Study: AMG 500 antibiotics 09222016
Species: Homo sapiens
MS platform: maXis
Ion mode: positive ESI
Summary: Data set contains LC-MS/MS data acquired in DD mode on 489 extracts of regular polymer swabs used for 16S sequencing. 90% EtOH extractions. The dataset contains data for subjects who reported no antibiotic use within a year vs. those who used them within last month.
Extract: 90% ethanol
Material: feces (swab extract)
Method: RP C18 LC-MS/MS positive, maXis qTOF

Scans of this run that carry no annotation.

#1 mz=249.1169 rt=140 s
strong (>30%): 249.1169
medium (5-30%): 181.0368 207.0525 233.0688 161.0632 163.0261
weak (<5%): 139.0561 225.0644 189.0443 174.0750 137.0106 145.0135 235.0800 187.0266 119.0005 183.0777 225.0873 176.1035 196.0885 192.0418 205.0901 201.9360 229.0534 231.0748 229.1904 223.0344 125.9541

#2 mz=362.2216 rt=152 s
strong (>30%): 89.0587 133.0846
medium (5-30%): 177.1110 80.0538 102.0670 155.0986 124.0793 146.0925 87.0422 111.0715
weak (<5%): 221.1401 90.0629 107.0676

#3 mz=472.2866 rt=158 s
strong (>30%): 89.0585 133.0844
medium (5-30%): 177.1098 124.0807 155.0998 80.0540 146.0926 102.0681 251.0841 469.2558 111.0735 188.1011 144.0740 131.0789 199.1283 123.1142
weak (<5%): 265.1651 87.0426 107.0699 166.0890 223.1148 142.0932 221.1364 469.8015 192.0490

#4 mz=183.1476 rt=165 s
strong (>30%): 156.1373 183.1472
medium (5-30%): 159.9696 157.1416 131.9731 125.0947 152.1104 113.9602 85.0625 95.0820 154.9319 137.9527 141.9685 148.9969
weak (<5%): 87.0992 153.9402

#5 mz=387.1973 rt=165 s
strong (>30%): 387.1973
weak (<5%): 385.1852 327.1250 95.0801 214.1049 179.0760 340.1663 238.1065 250.1470 208.1356 175.1118 307.1612 81.0335 351.2054 369.1834 198.0830 139.0241 83.0853 152.0693 269.0721 277.0961 97.0657 371.1889 362.1826 237.1374 272.1260 327.2162 124.0786

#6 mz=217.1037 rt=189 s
strong (>30%): 217.1024
medium (5-30%): 134.9937 196.0891 111.0917 129.9569 106.0737 158.1456 158.0752 91.0966 98.9719 149.0964 178.1292 90.0912
weak (<5%): 189.0388 209.0470 144.0461

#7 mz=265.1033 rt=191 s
strong (>30%): 265.1036
medium (5-30%): 169.0976 83.0508 137.1310 193.0870 182.1547 195.1164 207.1354 195.0188 161.1319 148.9863
weak (<5%): 234.9025 123.1125

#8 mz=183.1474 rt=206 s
strong (>30%): 156.1373 183.1485
medium (5-30%): 159.9667 114.9695 113.9598 100.0737 99.0785 155.9721 95.0885 123.1171 177.9576 167.1440 96.9346 131.9733
weak (<5%): 154.1051

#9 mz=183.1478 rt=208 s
strong (>30%): 156.1382 183.1500 123.1173
medium (5-30%): 159.9665 85.0624 141.9571 97.9946 132.9663 97.9669 125.9616 113.9662 154.9905 157.1437 179.9755

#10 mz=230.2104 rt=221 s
strong (>30%): 230.2120 202.2151
medium (5-30%): 212.2007
weak (<5%): 184.2067 203.2176 109.1023 90.0480 136.0369

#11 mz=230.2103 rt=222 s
strong (>30%): 230.2117 202.2155 212.2025
medium (5-30%): 203.2142
weak (<5%): 85.1000

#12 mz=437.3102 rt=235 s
strong (>30%): 199.1684
medium (5-30%): 200.1717

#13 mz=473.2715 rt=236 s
strong (>30%): 473.2715
medium (5-30%): 319.1341 415.2664
weak (<5%): 251.1236 199.1668 429.2414 416.2702 261.1306 171.1327 89.0575 267.1094 95.0830 177.1133 117.0880 191.1404 174.0745 275.1214 301.1319 321.1451 374.9586 436.9001 123.0792 133.1062 199.1161 455.3164 107.0871 221.1472 93.0706

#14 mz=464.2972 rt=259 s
strong (>30%): 227.2000
medium (5-30%): 89.0587 228.2037 133.0847 166.0900
weak (<5%): 183.1748 95.0837

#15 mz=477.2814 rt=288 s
strong (>30%): 477.2807
medium (5-30%): 474.3492 251.0464 363.1676 419.2325 475.3480 307.1098 252.0523
weak (<5%): 475.3030 364.1766 420.2422 135.1189 200.0656 391.1703 146.0941 177.1127 118.0538 149.1337 203.1734 91.0577 86.0645 228.1491 85.0239 177.0420 101.0610 199.1175 243.1255 95.0829

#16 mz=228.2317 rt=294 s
strong (>30%): 228.2321
medium (5-30%): 89.0598 123.0768
weak (<5%): 158.0887 121.0648 85.1021

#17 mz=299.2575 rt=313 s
strong (>30%): 141.1271 299.2588 253.2516 81.0694 245.2250 97.1005 281.2460 95.0849 83.0847 123.1159 263.2332
medium (5-30%): 111.1157 109.1012 165.1276 107.0832 125.1328 137.1302 121.0983 151.1101 147.1148 151.1479 264.2420 175.1481 235.2441 179.1417 163.1481 149.1325 135.1169

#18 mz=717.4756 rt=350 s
strong (>30%): 717.4761
medium (5-30%): 715.4598
weak (<5%): 199.1686 171.1379 200.1716 283.2608 545.3322 573.3563 714.5293 89.0580 546.3351 172.1406 117.0914 715.3811

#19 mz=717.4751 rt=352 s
strong (>30%): 717.4753
medium (5-30%): 715.4664
weak (<5%): 227.2010 714.5387 228.2019 143.1052 517.2959 601.3915 144.1066 199.1657 283.2589 133.0830 713.5121 117.0909

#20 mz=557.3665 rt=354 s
strong (>30%): 557.3663
medium (5-30%): 319.1365 499.3598
weak (<5%): 275.1098 320.1367 500.3630 89.0601 301.1267 513.3422 315.3063

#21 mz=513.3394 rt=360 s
strong (>30%): 513.3399 311.2936
medium (5-30%): 133.0848
weak (<5%): 89.0572 312.2986 87.0426 275.1062 231.0813

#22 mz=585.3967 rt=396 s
strong (>30%): 585.3974
medium (5-30%): 319.1363
weak (<5%): 311.2892 117.0912 275.1123 527.3929 583.4159 541.3723 301.1289 528.3932 343.3372 135.1178 231.0824 313.3016 320.1428 261.1331 276.1136 105.0675 93.0677 238.1033 542.3557

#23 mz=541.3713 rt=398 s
strong (>30%): 541.3714
medium (5-30%): 275.1084
weak (<5%): 483.3678 231.0831 276.1130 217.1026

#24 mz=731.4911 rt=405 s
strong (>30%): 731.4920
weak (<5%): 311.2934 312.2962 728.5380 729.5134 727.5404 313.2993 447.2173 685.4763

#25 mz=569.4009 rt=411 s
strong (>30%): 569.4024
medium (5-30%): 566.3704 566.8743
weak (<5%): 567.3795 567.8751 369.2281 227.1987 116.0145 228.2055 425.2896 171.1394 389.3411 311.2927

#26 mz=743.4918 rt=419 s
strong (>30%): 743.4919
medium (5-30%): 517.2977
weak (<5%): 227.1979 545.3268 311.2887 740.5421 489.2716 339.3221 741.5507 89.0576 573.3602 199.1289 255.2276 546.3350 309.2732 518.3094 739.5178 457.2665 429.2413 241.1948 662.4913 456.9991 81.0672 99.0797 228.2026 283.2609 300.6986 741.4998

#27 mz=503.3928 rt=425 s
strong (>30%): 227.2003 171.1370
medium (5-30%): 228.2034 172.1409
weak (<5%): 311.2927

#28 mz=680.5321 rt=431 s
strong (>30%): 227.2000 199.1688 255.2316 680.5319 171.1373
medium (5-30%): 228.2031 200.1720 256.2340
weak (<5%): 172.1394

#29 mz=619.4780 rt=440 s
strong (>30%): 255.2316 171.1370 227.1996 199.1678
medium (5-30%): 256.2339 172.1402 228.2024 200.1716

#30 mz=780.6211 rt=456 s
strong (>30%): 780.6172 227.1997
medium (5-30%): 367.3560 311.2965 143.1068 283.2640 228.2021 255.2308 199.1688 368.3597
weak (<5%): 312.2986 175.1347 133.0863 171.1396 144.1061

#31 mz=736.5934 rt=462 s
strong (>30%): 736.5930 227.1995
medium (5-30%): 311.2912 367.3545 143.1069 283.2628 228.2015
weak (<5%): 171.1337 199.1703 255.2332 733.4944 109.1010

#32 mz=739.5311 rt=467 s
strong (>30%): 739.5320
weak (<5%): 227.1992 171.1362 737.5871 736.5944 309.2757 117.0902 310.2806 175.1280 172.1376 499.4448 737.4911 108.0858 311.2928 149.1317 118.0921 349.2512 255.2258 306.2672 735.5733 595.4203 199.1678 737.4433 410.7743 394.3691

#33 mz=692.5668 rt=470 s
strong (>30%): 692.5673 227.1991
medium (5-30%): 311.2931 283.2612 199.1667 143.1041 228.2025
weak (<5%): 523.5168 81.0689 552.5435 117.0952 313.2787 155.1019 256.1687 291.2292 133.0913 113.0843 521.4036 361.3384 109.1039 177.1506

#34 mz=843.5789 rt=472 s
strong (>30%): 843.5803
medium (5-30%): 227.2012 589.3524
weak (<5%): 617.3856 839.6253 255.2306 840.6232 618.3857 481.4803 841.5954 228.2030 117.0875 81.0707 601.5181 256.2357 661.5493 95.0833 615.3781 645.4193 319.1345 561.3356 541.5018 275.1082 529.3305 163.1461 591.3484 485.3150 310.2882

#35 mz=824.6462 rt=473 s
strong (>30%): 227.1997 255.2308 824.6453
medium (5-30%): 256.2339 228.2031

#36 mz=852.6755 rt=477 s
strong (>30%): 852.6772 171.1367 311.2932
medium (5-30%): 255.2298 227.2000 312.2964
weak (<5%): 256.2345 199.1675 228.2031 172.1386 283.2632 848.5696

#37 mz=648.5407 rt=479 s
strong (>30%): 648.5398 227.1979
medium (5-30%): 311.2899 255.2291 199.1662 228.2040 173.1242 188.1073 645.4747 143.1189 246.2619 416.3052 227.0938 349.3502
weak (<5%): 527.2982 87.0415 256.1754 644.9231 97.0984 283.2513 322.1671 154.0768 315.3030 461.3409 276.1638 172.1253 372.2471 82.0743

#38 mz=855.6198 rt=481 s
strong (>30%): 855.6175
medium (5-30%): 852.6774 199.1683 853.6834 309.2786 851.6593
weak (<5%): 310.2824 227.1996 255.2296 171.1364 311.2878 200.1748 852.5937 283.2629 109.1010 228.2070 573.3610 199.1323 312.3008 95.0905 734.5721 133.0863

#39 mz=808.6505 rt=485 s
strong (>30%): 808.6515
medium (5-30%): 227.1995 255.2318 311.2940 171.1364
weak (<5%): 256.2323 352.1744 199.1689 228.2043 283.2639 117.0886 312.2978 98.9844 334.1642

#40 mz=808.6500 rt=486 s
strong (>30%): 808.6509
medium (5-30%): 255.2305 227.1998 199.1685 309.2786 311.2923 171.1359 806.6367
weak (<5%): 283.2632 228.1992 256.2323 310.2791 200.1705 334.1655 117.0902 175.1373 353.1805 89.0570 806.5282 352.1812 254.1140 260.1727 805.5583 291.2121 199.1425 415.1266 806.8364 114.9054

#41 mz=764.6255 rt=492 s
strong (>30%): 764.6249
medium (5-30%): 227.1997 255.2305
weak (<5%): 171.1380 199.1680 256.2337 283.2630 311.2949 228.2031 312.2984 309.2816 761.5460

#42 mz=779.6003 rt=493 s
strong (>30%): 255.2315 227.2000
medium (5-30%): 283.2618 256.2332 199.1688 228.2018 199.1315 311.2957 269.2469
weak (<5%): 171.1355 284.2625

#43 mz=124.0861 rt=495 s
strong (>30%): 124.0853
medium (5-30%): 83.0563

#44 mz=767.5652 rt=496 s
strong (>30%): 767.5648
medium (5-30%): 764.6217 765.6289
weak (<5%): 199.1676 255.2329 227.1993 309.2720 200.1716 310.2761 311.2953 765.5685 395.3887 283.2649 171.1353 527.4761 87.0457 199.1275 765.4286 763.6165 485.3130 285.2584 443.3745

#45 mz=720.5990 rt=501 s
strong (>30%): 720.5983 227.1988
medium (5-30%): 255.2313 156.1017 199.1682 395.3932 117.0899 309.2776 256.2372 214.1433 283.2624 718.5757 311.2932 228.2064 175.1320
weak (<5%): 133.0842 717.4701 348.2360 310.2766 307.2777 135.1208 228.1311 264.0319 541.3821 276.1156 350.2561 291.2242 373.2541

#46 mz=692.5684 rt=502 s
strong (>30%): 255.2320 227.1995 692.5697
medium (5-30%): 283.2620 256.2332 199.1686 311.2953 228.2041 171.1378 414.2968 199.1326 284.2655
weak (<5%): 312.2957

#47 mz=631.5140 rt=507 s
strong (>30%): 227.1994 255.2306
medium (5-30%): 256.2339 228.2024

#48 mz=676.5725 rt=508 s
strong (>30%): 676.5754 255.2305
medium (5-30%): 227.1984 395.3889 283.2633 311.2903 673.4454 396.3924
weak (<5%): 355.2742 585.3561 228.1992 256.2377 87.0411 273.0896 177.1158 130.0963 199.1643 117.0953 95.0878 83.0841 663.4308 284.2602 287.2389 245.1517 268.2926 357.2724 241.2126 356.2591

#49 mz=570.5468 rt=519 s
strong (>30%): 552.5362 570.5458 284.2963
medium (5-30%): 553.5392 266.2849 534.5239 302.3068 268.2617 254.2797 535.5251 554.5387
weak (<5%): 83.0864 267.2859 81.0694 286.2781

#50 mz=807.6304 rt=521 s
strong (>30%): 283.2619 227.1996 255.2314
medium (5-30%): 284.2658 256.2329 228.2015
weak (<5%): 804.5983

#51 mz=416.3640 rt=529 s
strong (>30%): 151.0747 416.3644
medium (5-30%): 191.1064 150.0686 177.0907 152.0809 123.0788
weak (<5%): 205.1205
